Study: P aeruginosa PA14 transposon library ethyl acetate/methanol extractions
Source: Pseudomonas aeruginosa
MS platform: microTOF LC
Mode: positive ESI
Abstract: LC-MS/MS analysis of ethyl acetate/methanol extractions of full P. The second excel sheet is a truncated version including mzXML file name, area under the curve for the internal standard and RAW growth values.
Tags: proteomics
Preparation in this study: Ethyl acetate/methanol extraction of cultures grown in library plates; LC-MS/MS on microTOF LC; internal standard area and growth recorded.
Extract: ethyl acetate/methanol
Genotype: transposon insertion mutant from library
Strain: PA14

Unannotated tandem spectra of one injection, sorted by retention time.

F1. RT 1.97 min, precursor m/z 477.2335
m/z	I
148.0618	8
150.0550	8
151.0681	18
156.1024	7
157.1008	10
160.0855	7
168.0700	19
183.1439	13
189.1004	8
210.1177	12
214.0509	28
215.0560	12
217.1213	10
221.0874	8
229.1548	100
230.1626	8
231.0852	7
243.1373	10
247.7408	7
340.1935	8
378.1237	10
396.6523	7

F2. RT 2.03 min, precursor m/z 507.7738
m/z	I
70.0644	21
110.0670	28
155.0932	34
180.1150	15
181.1016	16
208.1095	11
209.0987	11
213.1183	13
217.1194	100
235.1213	14
237.1189	20
266.1250	25
287.1443	14
314.1701	60
315.1685	14
345.1605	19
346.1478	13
363.1741	41
446.2101	15
473.2135	17
474.2151	39
475.2077	17

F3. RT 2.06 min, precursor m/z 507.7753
m/z	I
70.0673	10
110.0724	18
155.0920	17
180.1138	10
191.0827	15
208.1072	16
209.0927	9
213.1294	9
217.1187	100
218.1188	11
235.1188	10
249.0999	9
266.1247	33
272.1366	9
314.1712	45
328.1756	15
345.1673	20
346.1560	16
363.1811	29
473.2267	12
474.2131	18
491.2336	9

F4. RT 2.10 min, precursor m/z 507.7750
m/z	I
70.0662	17
110.0721	13
155.0948	18
191.0840	14
199.1080	13
208.1055	16
213.1239	15
217.1180	100
218.1157	18
235.1248	13
246.1199	18
266.1287	33
272.1355	12
314.1721	51
315.1680	17
328.1826	20
328.6808	12
345.1651	40
346.1440	15
363.1753	38
474.2078	26
491.2397	16

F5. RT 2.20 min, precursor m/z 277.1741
m/z	I
70.0658	64
72.0808	8
84.0463	23
86.0941	31
130.0491	44
137.0688	11
147.0795	33
165.1378	12
169.1329	71
181.1332	9
183.1494	99
184.1495	16
193.1451	10
194.1194	13
197.1343	17
201.1187	12
211.1460	100
212.1430	8
227.1062	18
244.1312	22
264.2021	14
265.2039	14

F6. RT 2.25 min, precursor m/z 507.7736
m/z	I
110.0692	14
155.0924	56
160.0772	12
181.1038	21
191.0775	28
217.1194	100
229.1541	12
235.1290	13
237.1162	19
249.0967	19
266.1299	21
286.1335	13
314.1736	27
315.1765	13
319.6791	13
337.1900	17
339.2044	15
345.1672	19
346.1589	26
363.1751	47
474.2002	25
475.2090	24

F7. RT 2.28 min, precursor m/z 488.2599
m/z	I
70.0658	28
120.0777	16
130.0542	31
136.0702	18
147.0803	25
171.1077	15
183.1526	13
195.1127	11
211.1429	21
217.1328	67
218.1382	15
227.0969	10
233.1226	19
244.1291	100
245.1220	66
246.1272	32
266.1077	10
267.0547	9
304.1562	11
341.1877	55
342.1853	26
344.1548	10

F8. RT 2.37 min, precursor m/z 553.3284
m/z	I
126.0569	8
147.0765	12
183.1496	19
198.1286	7
211.1426	33
212.1052	34
213.0923	10
229.1568	100
230.1158	45
231.1251	8
239.1438	7
244.1288	78
245.1382	9
267.1358	8
309.1471	12
325.1864	27
343.1952	13
344.1996	7
423.2346	7
440.2468	12
441.2432	8
553.3328	12

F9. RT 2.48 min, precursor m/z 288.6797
m/z	I
110.0728	66
116.0668	10
117.0578	13
125.0728	9
149.1207	10
160.0530	18
165.0671	10
178.1330	100
179.1374	17
183.0832	9
198.1105	11
202.0595	11
206.1259	16
223.1542	82
229.1511	10
235.0943	10
236.1216	12
245.1089	10
251.1621	27
252.0935	14
252.1644	9
284.0886	10

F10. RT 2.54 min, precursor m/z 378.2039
m/z	I
70.0660	35
72.0807	11
86.0971	54
87.0564	19
94.0606	10
112.0414	12
120.0838	10
125.0701	10
157.0637	14
167.0809	55
168.0888	16
183.1463	15
184.1072	27
195.0684	14
203.0648	21
212.1023	26
221.0632	12
229.1546	100
263.1422	20
264.1254	21
282.1045	13
309.1460	33

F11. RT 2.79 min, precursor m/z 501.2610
m/z	I
120.0829	15
127.0822	12
136.0771	19
155.0796	34
183.1516	27
188.0672	14
213.0862	29
217.1328	18
229.0968	12
230.1126	100
231.1156	21
233.1270	24
240.1719	9
245.1250	16
252.1375	15
261.1234	26
301.1971	12
337.2213	33
365.2135	10
399.1985	11
408.1953	15
476.2349	10

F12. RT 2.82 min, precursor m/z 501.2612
m/z	I
136.0775	18
155.0832	73
183.1520	34
184.0748	27
184.1547	16
204.1402	29
213.0867	49
217.1266	16
225.1360	17
229.1093	16
230.1142	100
231.1098	16
233.1234	30
240.1725	37
245.1245	27
252.1378	22
261.1241	34
262.1201	17
301.1969	25
302.1501	28
337.2250	46
476.2514	16

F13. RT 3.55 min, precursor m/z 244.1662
m/z	I
112.9026	7
120.0420	5
130.0689	5
145.0524	7
147.0629	7
158.0596	11
158.9905	6
159.0685	59
160.0737	6
162.0593	6
172.0822	10
173.0839	12
174.0554	9
175.0593	16
176.0856	7
184.0769	19
185.0792	8
185.2199	6
186.0564	10
195.0098	7
242.1552	21
244.1678	100

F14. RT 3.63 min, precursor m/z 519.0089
m/z	I
225.0687	5
244.1718	10
247.9312	8
258.1499	15
260.1647	100
261.1677	15
275.1992	6
314.2097	7
315.1821	8
338.2209	7

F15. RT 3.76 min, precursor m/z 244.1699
m/z	I
120.0419	2
130.0687	4
158.0634	2
159.0675	38
160.0716	9
161.0756	2
172.0772	14
173.0856	6
175.0647	5
184.0758	14
185.0846	6
187.0546	4
197.0944	1
198.0871	2
214.0752	1
226.0983	2
227.1388	2
242.1505	9
244.1694	100

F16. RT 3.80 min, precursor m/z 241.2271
m/z	I
102.9722	7
105.0393	5
112.1048	5
146.0597	8
154.0623	6
156.0771	7
158.0676	6
159.0686	100
166.0596	7
168.0864	4
172.0764	42
173.0771	3
176.0710	5
183.0661	6
184.0754	76
185.0789	47
186.0914	10
198.0903	10
199.0726	4
200.0671	5
214.0755	5
227.0910	7

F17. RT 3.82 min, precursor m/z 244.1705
m/z	I
130.0618	2
146.0599	1
158.0582	3
159.0679	55
160.0723	6
161.0747	1
162.0594	1
168.0813	2
172.0764	26
173.0826	4
175.0642	2
184.0755	20
185.0842	9
186.0882	4
187.0986	2
198.0884	3
242.1539	17
244.1705	100

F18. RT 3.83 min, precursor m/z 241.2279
m/z	I
130.0672	3
132.0831	3
137.0666	3
144.0409	3
145.0448	4
158.0629	7
159.0670	59
160.0729	8
168.0804	6
172.0786	15
173.0838	5
174.0977	3
184.0765	100
185.0825	53
186.0905	10
196.0795	2
198.0942	7
199.0900	6
212.1124	3
212.9860	2

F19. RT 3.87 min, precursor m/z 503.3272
m/z	I
123.1132	4
130.0617	5
172.0681	4
175.0660	6
191.0248	6
242.1529	12
244.1714	100
245.1750	14
260.1642	87
261.1657	14
268.9124	4
276.0037	5
282.1477	9
316.1676	4
362.0484	7
414.2088	5
477.2714	7

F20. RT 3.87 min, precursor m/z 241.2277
m/z	I
129.0677	7
158.0563	5
159.0708	100
160.0758	17
168.0760	8
172.0763	77
173.0897	6
175.0576	6
176.9603	7
183.0748	5
183.9497	4
184.0749	30
185.0812	8
186.0692	8
198.0908	4
216.0713	6

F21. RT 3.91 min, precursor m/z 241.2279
m/z	I
135.0147	17
146.0598	13
159.0654	29
162.0594	12
168.0783	16
172.0683	23
184.0776	100
185.0859	23
186.0814	15
198.0929	14
202.0418	12

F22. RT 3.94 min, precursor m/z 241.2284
m/z	I
116.0465	22
129.0678	22
130.0618	22
159.0715	86
162.1162	16
172.0737	37
173.0857	23
174.0892	15
184.0768	100
186.0656	15
214.1223	13
236.0731	13

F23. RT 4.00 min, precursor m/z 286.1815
m/z	I
146.0579	5
155.0719	4
158.0572	9
159.0705	20
160.0775	8
162.0533	7
170.0629	6
172.0754	14
174.0533	4
175.0624	10
183.0676	27
184.0758	21
185.0834	7
186.0597	10
198.0896	36
200.0732	6
202.0905	5
212.1051	4
226.1222	10
227.1201	4
240.1367	4
286.1807	100

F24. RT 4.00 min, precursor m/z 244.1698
m/z	I
92.0625	4
103.0564	5
125.0659	4
129.0533	3
130.0618	3
136.0388	5
145.0486	4
158.0677	4
159.0691	46
160.0741	7
168.0866	3
172.0789	10
173.0815	12
184.0768	16
185.0790	5
186.0573	8
188.0764	3
201.1205	4
203.1033	3
216.1418	4
242.1510	14
244.1703	100

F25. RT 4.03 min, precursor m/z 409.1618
m/z	I
70.0659	9
206.0024	5
213.1164	10
215.1591	7
234.0894	5
242.1348	11
267.0347	6
277.0747	8
288.0785	6
288.2299	6
291.9646	7
304.1460	8
310.1448	10
409.1624	100

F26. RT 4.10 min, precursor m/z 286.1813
m/z	I
144.0471	4
146.0592	4
156.0844	4
158.0598	8
159.0686	36
160.0720	4
162.0558	12
172.0738	16
174.0575	4
175.0552	6
183.0687	12
184.0761	29
185.0808	14
186.0805	11
188.0724	7
198.0916	40
199.0946	13
200.0763	7
202.0854	5
212.1047	6
240.1400	15
286.1793	100

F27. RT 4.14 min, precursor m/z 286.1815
m/z	I
146.0574	9
154.0625	6
156.0751	7
158.0591	16
159.0683	47
162.0565	15
171.0673	6
172.0780	40
174.0564	5
175.0637	13
176.0735	7
183.0723	18
184.0771	61
185.0811	16
188.0720	9
198.0909	46
199.0953	15
200.0770	12
212.1060	13
240.1453	8
284.2031	5
286.1813	100

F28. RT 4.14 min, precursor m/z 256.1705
m/z	I
121.0639	10
130.0649	9
146.0611	22
147.0661	23
158.0597	8
159.0674	30
160.0759	22
161.0467	8
172.0730	36
174.0571	13
175.0639	100
176.0712	13
184.0744	37
185.0834	14
186.0578	89
188.0676	10
190.1450	8
198.0929	9
202.0827	17
210.0842	8
243.0578	9
256.1708	33

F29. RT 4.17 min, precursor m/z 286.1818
m/z	I
146.0596	5
158.0584	13
159.0678	63
160.0732	9
162.0549	15
172.0755	29
174.0555	9
175.0632	9
176.0686	6
183.0674	31
184.0754	55
185.0795	13
186.0850	17
196.0726	8
198.0905	50
199.0991	8
212.1074	12
226.1253	10
240.1377	8
268.1640	7
270.1862	7
286.1811	100

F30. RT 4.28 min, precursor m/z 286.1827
m/z	I
146.0595	5
156.0817	5
158.0597	15
159.0683	31
160.0738	6
162.0555	13
172.0763	17
173.0816	4
174.0576	5
176.0706	4
183.0692	10
184.0757	39
185.0818	17
186.0825	10
188.0718	4
198.0915	43
199.0957	9
212.1075	7
226.1218	4
240.1394	4
268.1723	4
286.1809	100

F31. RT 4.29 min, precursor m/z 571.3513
m/z	I
160.0775	6
198.0929	4
216.0949	4
226.1318	5
256.1483	4
267.9727	4
270.2208	4
278.9131	4
284.2074	9
286.1803	100
287.1821	23
288.2012	21
298.1615	5
312.2022	4
314.2215	6
315.2053	5
345.0193	4
379.0043	5
401.1209	4
417.1723	6
433.8704	5
471.5657	5

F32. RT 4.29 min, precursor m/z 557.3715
m/z	I
120.0631	5
162.0563	5
186.0538	12
198.1035	4
203.1033	5
226.1205	4
237.0731	4
270.1872	100
271.1883	16
272.1993	45
273.2140	6
274.1855	5
286.1811	68
287.1803	30
288.1937	15
301.2070	4
308.1608	4
341.8653	6
386.3235	4
387.2010	6
461.2004	5
477.4529	4

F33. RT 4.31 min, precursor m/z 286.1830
m/z	I
145.0515	4
146.0588	7
156.0803	5
158.0612	16
159.0685	43
160.0734	7
162.0556	13
172.0755	18
173.0826	4
174.0566	5
175.0623	6
176.0698	6
183.0681	22
184.0755	58
185.0816	20
188.0704	5
198.0921	70
199.0957	9
212.1077	8
226.1222	6
240.1378	9
286.1821	100

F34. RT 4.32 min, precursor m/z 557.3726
m/z	I
132.0759	4
147.0786	3
159.0658	7
173.0816	3
174.0557	4
181.0797	3
210.0844	5
211.1482	3
245.1095	3
253.1884	4
261.9242	3
270.1825	75
271.1896	21
272.2025	68
273.2071	15
286.1808	100
287.1836	40
288.1989	15
289.1949	11
368.0652	6
381.8392	5
409.1784	3

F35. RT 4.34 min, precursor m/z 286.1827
m/z	I
146.0591	7
156.0789	4
158.0596	21
159.0679	57
160.0740	8
162.0558	21
172.0760	23
174.0554	9
175.0624	10
176.0687	8
183.0695	12
184.0754	56
185.0827	16
186.0841	15
188.0695	6
198.0919	57
199.0956	11
212.1065	9
226.1250	7
240.1390	7
268.1701	5
286.1814	100

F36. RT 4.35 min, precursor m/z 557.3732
m/z	I
69.0717	6
112.0778	5
159.0686	6
162.0544	6
166.1007	5
185.0724	4
229.0354	4
240.1349	4
270.1836	63
271.1880	22
272.2013	54
273.2015	14
281.1634	4
285.1965	4
286.1786	100
287.1824	19
288.1963	36
290.2046	6
312.9568	4
344.8649	4
433.1398	4
555.2795	4

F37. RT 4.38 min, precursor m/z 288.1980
m/z	I
146.0600	2
158.0610	7
159.0681	37
160.0728	5
162.0556	10
172.0755	15
173.0816	4
174.0600	2
175.0629	8
176.0700	3
183.0692	3
184.0746	13
185.0837	2
186.0893	12
198.0927	12
199.0968	3
200.1038	2
212.1095	2
214.1214	2
270.1833	2
286.1797	19
288.1966	100

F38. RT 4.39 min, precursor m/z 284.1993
m/z	I
132.0465	13
146.0571	14
158.0611	29
159.0696	42
160.0730	15
162.0573	18
172.0748	36
174.0547	9
175.0633	14
176.0674	12
183.0677	30
184.0746	58
185.0847	15
186.0614	18
188.0716	16
198.0905	100
199.0920	10
202.0849	8
212.1066	18
226.1242	13
240.1363	14
284.2024	34

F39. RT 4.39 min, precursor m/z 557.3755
m/z	I
162.0594	5
185.0900	3
198.0839	3
244.1821	3
262.0374	3
270.1852	100
271.1916	16
272.2012	49
273.2112	3
284.1969	5
286.1801	40
287.1835	10
288.1947	73
289.1923	6
296.2055	3
300.1954	3
302.0150	4
328.8390	4
365.1967	3
465.1923	3
469.1463	5
496.2276	3

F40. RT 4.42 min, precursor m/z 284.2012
m/z	I
145.0553	8
146.0580	15
147.0685	10
158.0595	37
159.0679	90
160.0760	22
162.0585	32
172.0775	45
173.0812	21
175.0642	31
183.0700	21
184.0759	100
185.0813	24
186.0611	24
188.0703	23
198.0931	82
199.0968	10
202.0873	10
212.1112	20
226.1286	10
240.1379	10
284.2015	79

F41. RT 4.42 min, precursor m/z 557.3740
m/z	I
159.1033	4
162.0645	3
184.0741	5
185.0815	7
197.1701	4
220.9382	3
229.1614	4
270.1853	100
270.6977	3
271.1886	29
272.2003	62
273.2083	16
284.2096	7
286.1826	22
287.1798	4
288.1964	73
289.2021	15
290.2188	3
310.1560	3
348.0096	3
361.1884	3
393.9155	3

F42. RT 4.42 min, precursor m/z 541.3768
m/z	I
186.0935	2
269.2616	2
270.1857	100
271.1887	16
272.2016	58
273.2029	12

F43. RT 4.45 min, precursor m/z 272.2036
m/z	I
130.0643	1
158.0597	1
159.0692	33
160.0727	4
168.0822	1
172.0768	20
173.0817	4
175.0633	1
184.0768	20
185.0834	9
186.0891	5
198.0912	1
270.1869	22
272.2037	100

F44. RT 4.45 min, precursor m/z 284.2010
m/z	I
146.0559	16
156.0828	11
158.0606	36
159.0674	68
160.0744	11
162.0532	22
170.0603	13
172.0754	30
173.0822	19
174.0538	17
175.0627	17
176.0706	16
183.0716	21
184.0746	42
185.0820	23
186.0894	28
188.0736	10
198.0909	100
199.0948	11
202.0842	13
212.1073	17
284.2028	44

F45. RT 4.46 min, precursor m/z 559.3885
m/z	I
159.0692	7
162.0546	3
270.1860	53
271.1895	11
272.1999	97
273.2032	29
274.2069	3
286.1823	7
287.1762	2
288.1964	100
289.1985	19
290.2021	5

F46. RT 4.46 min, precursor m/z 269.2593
m/z	I
158.0597	6
159.0687	74
160.0725	7
162.0530	3
168.0801	14
172.0765	56
173.0818	11
183.0704	2
184.0760	100
185.0825	66
186.0901	21
198.0939	9
199.0968	3
200.1068	3

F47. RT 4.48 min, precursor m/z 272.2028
m/z	I
158.0588	1
159.0685	33
160.0731	4
168.0823	2
172.0757	17
173.0814	4
175.0638	2
184.0764	27
185.0829	14
186.0906	4
198.0937	1
199.0959	1
270.1869	45
272.2024	100

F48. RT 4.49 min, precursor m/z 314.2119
m/z	I
158.0506	11
159.0680	45
160.0763	25
161.0791	12
162.0578	12
172.0752	25
173.0838	14
174.0505	10
175.0598	9
176.0684	9
184.0741	28
185.0837	39
188.0742	9
196.0748	12
198.0901	7
200.1100	19
213.1201	6
230.1174	7
296.2000	13
298.2165	7
312.2028	17
314.2108	100

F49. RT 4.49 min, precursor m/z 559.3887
m/z	I
136.0611	4
159.0616	4
172.0766	8
185.0726	4
186.0973	3
270.1855	100
271.1885	17
272.2000	74
273.2011	26
274.2104	3
276.9896	4
286.1875	8
287.1877	6
288.1953	99
289.1998	24
298.2055	6
300.2011	4
301.1849	4
310.1782	5
360.2196	5
375.1425	3
423.1825	3

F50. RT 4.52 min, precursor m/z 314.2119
m/z	I
142.0589	6
158.0598	23
159.0692	65
160.0746	12
172.0741	56
173.0881	9
174.0541	16
175.0609	19
176.0654	14
183.0624	6
184.0738	32
186.0869	7
196.0676	6
198.0923	11
211.0970	6
212.1033	14
214.1186	7
216.0990	15
230.1155	6
296.1965	9
312.2029	9
314.2133	100

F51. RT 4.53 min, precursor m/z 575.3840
m/z	I
105.0329	9
162.0596	6
198.0931	5
227.1299	5
232.9594	5
269.2684	6
286.1920	15
287.1848	11
288.1931	100
288.9121	5
289.2059	17
289.3023	5
298.2278	11
307.1995	5
374.0202	4
431.1002	5
541.3404	6

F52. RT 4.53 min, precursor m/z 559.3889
m/z	I
144.0257	8
185.0815	20
201.1189	10
245.1095	13
263.1429	6
270.1836	67
271.1919	26
272.2004	100
273.2053	20
286.1862	9
287.1812	6
288.1982	68
289.2006	15
291.0830	6
295.1974	6
298.2142	7
299.2303	6
344.9130	8
377.8762	7
417.3940	8
432.5042	7
489.1821	7

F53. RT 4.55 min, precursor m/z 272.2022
m/z	I
147.0713	1
158.0638	1
159.0682	30
160.0723	6
168.0805	5
172.0748	20
173.0817	4
174.0854	1
175.0611	3
184.0759	28
185.0830	14
186.0875	9
187.0904	1
188.0723	1
198.0923	2
200.1036	1
270.1856	35
272.2015	100

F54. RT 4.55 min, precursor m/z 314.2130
m/z	I
158.0655	5
159.0679	47
160.0728	14
162.0548	8
172.0740	36
173.0827	6
174.0528	7
175.0605	5
176.0721	11
183.0655	11
184.0760	26
185.0822	9
186.0955	10
188.0707	4
196.0759	8
198.0880	9
216.0992	5
224.1095	5
226.1185	4
296.2007	14
312.1908	8
314.2135	100

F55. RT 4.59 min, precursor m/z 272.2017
m/z	I
130.0689	1
145.0551	1
146.0574	1
158.0608	1
159.0678	32
160.0734	3
161.0789	1
168.0806	3
169.0820	1
172.0765	21
173.0807	3
175.0634	5
184.0751	30
185.0827	14
186.0851	8
188.0677	2
198.0914	3
199.0937	1
214.1218	2
270.1852	34
272.2018	100

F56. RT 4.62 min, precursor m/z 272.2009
m/z	I
130.0606	1
132.0830	2
145.0539	1
146.0565	1
159.0680	32
160.0705	8
161.0789	1
168.0765	2
172.0758	25
173.0786	5
175.0621	6
176.0795	1
183.0661	1
184.0769	32
185.0824	16
186.0826	7
187.0885	1
198.0884	3
199.0985	1
270.1840	31
270.3170	1
272.2005	100

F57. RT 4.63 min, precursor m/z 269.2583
m/z	I
115.0529	4
130.0689	3
133.0811	3
154.0653	4
156.0784	3
158.0726	3
159.0683	62
160.0710	7
168.0828	17
169.0878	3
170.0542	4
172.0747	56
175.0615	10
184.0747	100
185.0808	58
186.0853	19
187.0906	4
198.0898	6
200.0893	4
201.0824	3
214.1221	3
241.1435	4

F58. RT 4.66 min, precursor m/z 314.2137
m/z	I
158.0584	11
159.0678	42
160.0736	12
162.0541	10
172.0770	38
173.0792	4
174.0601	4
175.0628	9
176.0694	10
183.0660	5
184.0742	16
185.0790	5
186.0901	7
188.0714	7
196.0765	5
198.0910	12
199.0958	5
210.0896	4
216.1006	6
296.2023	10
312.1969	5
314.2119	100

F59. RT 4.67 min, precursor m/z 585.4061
m/z	I
146.0598	5
188.0676	5
189.0654	6
198.1826	7
271.1855	5
272.2050	14
284.1965	6
287.2021	5
288.1913	19
297.2046	5
297.2815	5
298.2146	100
299.2164	26
300.2100	5
314.2112	16
314.3456	5
315.2004	5
335.6707	5
384.3589	7
407.1562	5
443.5092	6
567.5131	7

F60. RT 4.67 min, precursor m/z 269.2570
m/z	I
106.0346	4
109.1086	4
130.0617	4
144.0791	3
146.0521	5
158.0597	3
159.0670	33
167.0634	4
168.0837	13
170.0591	4
172.0754	26
173.0848	4
174.0555	4
177.0530	4
184.0771	100
185.0808	44
186.0913	18
188.0763	4
198.0890	6
199.1079	4
200.1013	4
240.1450	4
